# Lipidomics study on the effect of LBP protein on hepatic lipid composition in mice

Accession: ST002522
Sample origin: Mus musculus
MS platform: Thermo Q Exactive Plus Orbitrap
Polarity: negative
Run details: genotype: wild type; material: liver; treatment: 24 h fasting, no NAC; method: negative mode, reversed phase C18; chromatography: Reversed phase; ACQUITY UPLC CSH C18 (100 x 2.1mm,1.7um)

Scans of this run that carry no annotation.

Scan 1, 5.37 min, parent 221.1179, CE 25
152.0465   100%; 221.1184   83%; 177.0342   49%; 177.0536   25%; 182.1583   24%; 123.0444   22%; 108.0993   21%

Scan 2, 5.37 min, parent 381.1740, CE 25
381.1736   100%; 116.9273   17%; 99.9246   9%; 115.9197   5%; 369.1742   2%; 337.1840   2%; 100.9248   2%; 351.1635   1%; 108.9492   1%; 168.0556   1%; 365.1823   1%; 140.9117   1%; 161.1243   1%; 77.9786   1%; 144.9045   1%

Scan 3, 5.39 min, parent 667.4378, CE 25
301.2151   100%; 158.9743   75%; 473.7593   37%; 168.4231   34%; 78.6899   34%

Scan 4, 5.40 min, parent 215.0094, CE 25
215.0092   100%; 215.1276   1%; 214.9598   1%; 215.0479   1%; 215.0575   1%

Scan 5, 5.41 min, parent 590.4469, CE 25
590.4466   100%; 301.2269   9%; 192.8664   3%; 152.9613   3%

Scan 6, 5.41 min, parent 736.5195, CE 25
736.5196   100%; 301.2332   9%; 264.7917   5%; 505.3625   4%; 272.9784   4%; 173.1031   4%; 304.1799   4%; 224.2242   4%; 144.8990   4%; 122.0654   3%

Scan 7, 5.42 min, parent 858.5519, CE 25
301.2141   100%; 798.6663   62%; 798.5208   54%; 335.2242   44%; 255.2341   44%; 354.7329   34%; 587.8303   33%; 128.1215   32%; 116.0850   32%; 113.8688   30%

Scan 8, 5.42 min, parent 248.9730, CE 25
248.9728   100%; 112.9845   6%; 154.9728   1%

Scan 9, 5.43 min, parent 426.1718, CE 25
381.1742   100%; 115.9200   72%; 99.9249   44%; 144.9224   31%; 301.2225   26%; 230.1804   25%; 212.0236   18%; 166.9476   17%

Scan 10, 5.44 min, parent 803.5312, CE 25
627.4997   100%; 113.0234   73%; 803.5338   47%; 279.2336   37%; 175.0236   27%; 743.5471   23%; 85.0285   18%; 280.2346   16%; 339.1053   11%; 267.8869   10%; 343.2914   9%

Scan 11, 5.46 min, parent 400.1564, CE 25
355.1572   100%; 115.9197   87%; 301.2276   73%; 99.9249   64%; 267.7203   28%

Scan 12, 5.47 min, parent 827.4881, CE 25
289.2181   100%; 327.2330   66%; 827.4839   39%; 767.5375   24%; 283.2433   23%; 609.6154   18%; 565.3571   16%; 80.0523   13%

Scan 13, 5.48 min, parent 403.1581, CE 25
403.1567   100%; 99.9247   55%; 115.9197   39%; 227.9130   38%; 301.2177   30%; 116.9279   28%; 154.9308   23%; 79.0125   17%

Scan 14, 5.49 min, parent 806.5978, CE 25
255.2320   100%; 760.1874   68%; 279.8997   67%; 744.7011   67%

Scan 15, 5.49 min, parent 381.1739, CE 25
381.1736   100%; 116.9274   22%; 99.9248   12%; 115.9197   5%; 369.1747   3%; 351.1626   2%; 100.9250   2%; 337.1822   2%; 301.2311   1%; 147.9197   1%; 196.1197   1%; 117.9356   1%; 294.3411   1%; 269.2560   1%; 117.1035   1%

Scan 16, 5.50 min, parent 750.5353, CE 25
750.5347   100%; 228.2268   5%; 110.9402   3%; 228.2035   3%; 539.7827   2%; 205.1129   2%

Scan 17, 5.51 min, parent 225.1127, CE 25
225.1127   100%; 207.1019   28%; 181.1224   16%; 164.8943   15%; 163.1118   15%; 110.9384   14%; 137.0967   14%; 148.8983   12%; 220.0758   12%; 77.9025   12%; 153.1274   11%

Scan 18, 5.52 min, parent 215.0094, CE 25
215.0092   100%; 215.1273   1%; 215.0579   1%; 214.9600   1%; 215.0482   1%

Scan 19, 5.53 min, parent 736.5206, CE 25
736.5200   100%; 361.7992   8%; 88.8746   6%; 112.9664   5%

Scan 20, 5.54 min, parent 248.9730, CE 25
248.9729   100%; 112.9846   4%; 154.9730   1%

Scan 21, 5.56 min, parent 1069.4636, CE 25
865.5032   100%; 327.2325   84%; 283.2437   31%; 301.2198   18%; 401.7273   9%

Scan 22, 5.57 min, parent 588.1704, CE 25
543.1733   100%; 588.1702   58%; 499.1820   52%; 530.1672   33%; 336.2220   21%; 303.2332   16%; 516.4058   5%; 198.8431   5%; 529.8608   5%; 223.0937   5%; 341.1512   5%; 482.4481   5%; 230.0799   4%

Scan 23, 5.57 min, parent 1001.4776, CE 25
327.2326   100%; 865.5014   74%; 283.2436   34%; 301.2190   10%; 82.0595   6%; 922.9432   5%; 97.0394   5%; 272.0036   5%; 88.8951   5%

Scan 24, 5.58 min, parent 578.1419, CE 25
533.1434   100%; 578.1425   34%; 301.2192   16%; 328.7153   8%; 398.7914   7%; 436.0409   7%; 105.9309   7%; 403.2554   6%; 269.9736   6%

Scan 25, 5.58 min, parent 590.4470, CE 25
590.4456   100%; 365.3434   31%; 545.1774   7%; 226.7557   7%; 301.2323   6%; 501.1875   5%; 333.7047   3%; 336.2227   3%; 226.7778   3%

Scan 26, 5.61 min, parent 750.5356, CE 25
750.5353   100%; 228.2425   2%; 301.2156   2%; 228.2647   2%; 315.7958   2%; 189.0857   1%; 189.0662   1%; 135.9577   1%; 106.8487   1%

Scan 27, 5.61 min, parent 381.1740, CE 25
381.1738   100%; 116.9275   21%; 99.9248   9%; 115.9197   5%; 301.2055   3%; 369.1736   3%; 301.2431   3%; 337.1833   2%; 100.9326   2%; 171.0237   2%

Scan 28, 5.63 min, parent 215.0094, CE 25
215.0093   100%; 215.1275   1%; 214.9604   1%; 215.0578   1%; 215.0482   1%; 214.9703   1%

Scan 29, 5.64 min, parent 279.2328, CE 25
279.2327   100%; 121.1429   1%

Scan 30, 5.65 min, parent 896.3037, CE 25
115.9194   100%; 158.9751   41%; 227.1479   26%; 301.2386   16%; 582.5376   13%; 311.1942   11%; 382.1136   11%; 144.8988   11%

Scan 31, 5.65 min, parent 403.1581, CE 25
403.1586   100%; 99.9245   51%; 115.9197   34%; 116.9277   31%; 154.9323   30%; 198.9228   21%

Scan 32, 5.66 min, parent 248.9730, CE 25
248.9730   100%; 112.9847   5%; 154.9735   1%

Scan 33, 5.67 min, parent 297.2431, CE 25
297.2433   100%; 227.7672   9%; 168.0587   4%; 266.2603   3%

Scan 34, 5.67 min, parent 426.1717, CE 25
381.1731   100%; 99.9244   77%; 115.9196   70%; 227.9184   31%; 90.0853   26%; 227.9410   22%; 254.1781   19%; 122.9608   17%

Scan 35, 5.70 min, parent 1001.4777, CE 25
865.4974   100%; 327.2333   88%; 283.2414   40%; 354.4286   18%; 80.8753   15%; 240.7572   14%; 203.9547   14%; 136.9517   13%

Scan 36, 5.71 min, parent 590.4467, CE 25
590.4467   100%; 365.3424   4%; 301.2266   3%; 336.2213   2%; 226.9017   2%

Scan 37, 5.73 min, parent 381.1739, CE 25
381.1734   100%; 116.9275   18%; 99.9247   11%; 115.9196   6%; 369.1720   3%; 100.9250   3%; 231.0430   2%; 337.1838   2%; 301.2093   2%; 351.1646   2%; 154.0079   1%; 211.9285   1%

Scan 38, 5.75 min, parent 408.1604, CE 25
110.9514   100%; 177.8619   96%; 179.9366   93%; 381.8576   93%; 110.9425   88%; 370.3914   80%; 75.8922   76%

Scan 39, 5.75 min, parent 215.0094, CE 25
215.0092   100%; 215.1275   1%; 215.0586   1%; 214.9609   1%; 214.9702   1%; 215.0481   1%

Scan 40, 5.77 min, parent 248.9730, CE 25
248.9729   100%; 112.9845   6%

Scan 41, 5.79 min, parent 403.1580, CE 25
403.1610   100%; 99.9246   57%; 115.9196   45%; 116.9274   38%; 301.2178   22%; 399.1257   18%; 154.9323   17%; 198.9216   17%; 284.0256   14%; 306.8920   13%; 364.0474   13%; 250.0814   12%

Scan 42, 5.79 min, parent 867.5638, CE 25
807.5390   100%; 328.2376   73%; 327.2314   67%; 255.2319   34%; 283.2421   28%; 227.1359   28%; 329.2383   28%; 284.2468   21%; 256.2360   21%; 343.2268   17%; 344.2326   17%; 301.2327   14%; 654.9553   13%; 152.9950   11%; 195.0320   11%; 75.8948   10%; 284.0054   10%; 137.9571   10%

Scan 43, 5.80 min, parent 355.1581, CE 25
355.1574   100%; 116.9276   21%; 227.7514   6%; 99.9248   6%; 115.9198   5%; 110.9362   5%; 301.2360   5%; 160.1714   3%

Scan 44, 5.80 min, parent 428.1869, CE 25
383.1890   100%; 115.9197   72%; 99.9247   62%; 144.9223   23%; 116.9277   15%; 228.0402   10%; 100.9325   9%; 301.2213   8%; 275.1419   6%; 420.4030   6%; 77.0666   5%; 224.0681   5%; 195.8219   4%

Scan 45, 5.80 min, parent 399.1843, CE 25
399.1842   100%; 115.9195   12%; 367.1954   7%; 194.9234   4%; 92.9271   3%; 156.0546   2%; 148.9183   2%

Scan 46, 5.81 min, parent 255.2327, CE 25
255.2325   100%; 186.9289   8%

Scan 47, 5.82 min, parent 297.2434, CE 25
297.2429   100%; 110.9414   3%; 160.9751   3%

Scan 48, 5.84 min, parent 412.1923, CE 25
386.2134   100%; 116.9275   44%; 115.9195   36%; 412.1930   28%; 99.9244   13%; 366.1870   10%; 301.2231   9%; 283.2624   9%; 382.1824   9%; 368.2053   8%; 352.3861   5%; 110.9473   5%; 144.9048   5%

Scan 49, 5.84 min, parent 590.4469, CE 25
590.4461   100%; 301.2266   8%; 365.3448   3%; 415.9055   2%; 528.2816   2%

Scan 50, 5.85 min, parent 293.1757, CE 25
236.1052   100%; 293.1785   98%; 221.1544   68%; 220.1466   19%; 193.1594   7%; 249.1853   5%

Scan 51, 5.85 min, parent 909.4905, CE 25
303.2328   100%; 841.5017   84%; 327.2329   62%; 283.2428   24%; 226.7797   8%; 259.2419   5%; 301.2241   5%; 229.1960   4%

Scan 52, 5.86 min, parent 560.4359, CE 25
560.4357   100%; 301.2218   4%; 288.9361   3%; 140.1050   1%; 195.9248   1%

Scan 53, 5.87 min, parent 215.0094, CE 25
215.0093   100%; 215.1274   1%; 215.0582   1%; 215.0483   1%

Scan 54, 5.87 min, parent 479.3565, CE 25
479.3568   100%; 282.2516   6%; 226.9834   5%; 301.2351   2%; 301.2017   2%; 110.9349   2%

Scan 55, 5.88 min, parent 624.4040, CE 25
301.2033   100%; 301.2430   86%; 564.4017   64%; 110.9343   58%; 565.0258   51%; 208.8460   46%

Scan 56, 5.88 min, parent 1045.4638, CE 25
841.5043   100%; 303.2336   65%; 327.2327   38%; 301.2094   13%; 301.2427   13%; 701.4902   11%; 319.3244   10%

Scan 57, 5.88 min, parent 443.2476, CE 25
359.1531   100%; 427.2146   65%; 160.8918   30%; 443.2414   18%; 301.2137   14%; 113.0231   11%; 168.0542   8%

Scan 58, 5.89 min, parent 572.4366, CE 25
572.4361   100%; 301.2262   4%; 144.8979   3%; 378.0615   3%; 160.8685   3%; 137.8737   3%

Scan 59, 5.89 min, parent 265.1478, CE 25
265.1477   100%; 96.9589   6%

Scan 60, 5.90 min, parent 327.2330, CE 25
327.2300   100%; 283.2420   77%; 229.1952   27%; 174.9552   20%; 146.9378   17%; 301.2343   14%; 102.9475   11%; 190.9276   11%; 75.0074   10%; 76.8824   7%

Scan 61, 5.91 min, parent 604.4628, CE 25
604.4613   100%; 352.2361   3%; 350.2369   3%; 351.2406   2%; 151.1110   1%; 392.2490   1%; 151.1260   1%; 301.2141   1%

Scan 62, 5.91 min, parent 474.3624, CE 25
474.3633   100%; 110.9527   4%; 313.8018   3%; 307.7965   3%; 248.1606   3%; 244.8187   3%; 268.2772   3%

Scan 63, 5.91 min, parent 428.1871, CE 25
383.1896   100%; 115.9197   72%; 99.9247   64%; 144.9224   28%; 116.9275   18%; 392.2051   8%; 301.2267   6%; 118.8987   5%; 100.9322   5%; 291.8824   4%

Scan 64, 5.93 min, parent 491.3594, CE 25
423.2604   100%; 231.3644   73%; 110.9397   62%; 166.5890   58%; 100.5377   57%; 248.9648   56%

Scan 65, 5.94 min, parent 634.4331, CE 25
301.2364   100%; 301.1967   78%; 110.9400   46%; 590.6273   46%; 219.8444   43%; 100.0396   39%

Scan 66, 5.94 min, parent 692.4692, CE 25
383.1895   100%; 409.2052   96%; 116.9275   17%; 646.6129   6%; 99.9247   5%

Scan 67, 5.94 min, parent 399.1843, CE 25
399.1844   100%; 115.9198   10%; 367.1942   7%; 148.9181   5%; 194.9232   5%; 301.2338   3%; 301.1982   3%; 92.9280   2%

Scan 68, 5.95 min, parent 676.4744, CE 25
676.4747   100%; 366.1861   25%; 392.2026   24%; 99.9245   6%; 309.2813   4%; 283.2640   3%; 301.2426   3%; 112.9847   3%; 98.0488   2%

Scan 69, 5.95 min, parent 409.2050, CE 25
409.2051   100%; 116.9275   20%; 99.9247   6%; 115.9196   5%; 397.2047   3%; 365.2152   2%; 379.1957   1%; 405.1753   1%

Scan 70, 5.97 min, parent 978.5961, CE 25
842.5095   100%; 735.5706   52%; 399.8236   51%; 561.8375   50%; 168.0553   49%; 144.9069   47%; 468.7781   47%; 173.0238   44%; 160.2001   44%; 213.8852   42%; 173.9392   41%

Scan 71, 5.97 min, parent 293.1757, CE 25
236.1051   100%; 221.1543   74%; 293.1779   52%; 220.1463   16%; 193.1593   8%

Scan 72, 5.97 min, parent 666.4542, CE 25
383.1896   100%; 116.9279   9%

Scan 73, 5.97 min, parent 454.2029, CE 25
409.2043   100%; 99.9246   83%; 115.9197   80%; 301.2116   31%; 144.9228   20%; 352.7911   16%; 314.2667   16%; 90.0263   15%

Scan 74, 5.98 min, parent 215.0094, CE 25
215.0094   100%; 215.1277   1%; 214.9604   1%; 215.0587   1%; 214.9701   1%; 215.0481   1%; 215.0714   1%
